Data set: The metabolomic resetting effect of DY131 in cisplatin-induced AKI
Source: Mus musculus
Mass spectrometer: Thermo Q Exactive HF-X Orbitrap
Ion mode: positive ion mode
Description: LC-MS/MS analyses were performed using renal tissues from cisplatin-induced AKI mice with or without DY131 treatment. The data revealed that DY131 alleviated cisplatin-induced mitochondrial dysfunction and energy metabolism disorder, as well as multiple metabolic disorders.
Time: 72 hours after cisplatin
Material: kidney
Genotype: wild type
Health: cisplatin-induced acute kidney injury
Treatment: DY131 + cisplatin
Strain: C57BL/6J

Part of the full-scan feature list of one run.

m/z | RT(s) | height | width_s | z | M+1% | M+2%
282.1 | 25 | 1.1e6 | 4 | 1 | 15 | -
362.1 | 25 | 9.5e5 | 4 | 1 | 16 | -
369.3 | 26 | 6.6e5 | 4 | 1 | 26 | -
134.1 | 28 | 6.6e6 | 4 | 1 | 8 | -
364.1 | 28 | 5.7e5 | 4 | 1 | 17 | -
610.2 | 30 | 1.1e6 | 3 | 1 | 58 | -
812.7 | 30 | 6.2e5 | 3 | 1 | 64 | -
795.6 | 30 | 5.0e5 | 4 | 1 | 53 | 16
612.2 | 30 | 4.6e5 | 3 | - | - | -
924.3 | 30 | 4.6e5 | 3 | - | - | -
682.5 | 31 | 2.6e6 | 4 | 1 | 44 | -
663.4 | 31 | 2.2e6 | 4 | 1 | 47 | 16
730.5 | 31 | 2.1e6 | 4 | 1 | 55 | 24
337.3 | 31 | 1.6e6 | 5 | - | - | -
385.3 | 31 | 1.5e6 | 4 | - | - | -
684.6 | 31 | 1.2e6 | 4 | 1 | 44 | 23
536.2 | 31 | 1.0e6 | 4 | 1 | 47 | -
658.5 | 31 | 9.1e5 | 5 | 1 | 47 | -
706.5 | 31 | 6.3e5 | 4 | - | - | -
355.1 | 31 | 5.5e5 | 4 | 1 | 20 | -
197.1 | 31 | 5.3e5 | 5 | 1 | 10 | -
851.2 | 31 | 4.1e5 | 4 | - | - | -
429.4 | 32 | 1.4e6 | 4 | - | - | -
446.4 | 32 | 1.4e6 | 4 | 1 | 32 | -
430.4 | 32 | 1.2e6 | 4 | - | - | -
718.6 | 32 | 7.6e5 | 3 | 1 | 55 | -
313.3 | 32 | 5.6e5 | 5 | - | - | -
428.4 | 32 | 4.7e5 | 3 | - | - | -
408.3 | 33 | 7.2e5 | 4 | - | - | -
147.0 | 33 | 4.9e5 | 10 | 1 | 16 | -
520.5 | 34 | 5.1e6 | 3 | 1 | 39 | -
538.5 | 34 | 3.1e6 | 3 | 1 | 37 | -
628.6 | 34 | 2.1e6 | 4 | 1 | 47 | -
282.3 | 34 | 2.1e6 | 3 | 1 | 16 | 13
646.6 | 34 | 1.9e6 | 4 | 1 | 44 | -
262.3 | 34 | 1.7e6 | 3 | 1 | 18 | -
648.6 | 34 | 6.2e5 | 4 | 1 | 46 | -
620.6 | 34 | 5.7e5 | 4 | - | - | -
264.3 | 34 | 5.3e5 | 3 | - | - | -
626.6 | 34 | 4.1e5 | 4 | - | - | -
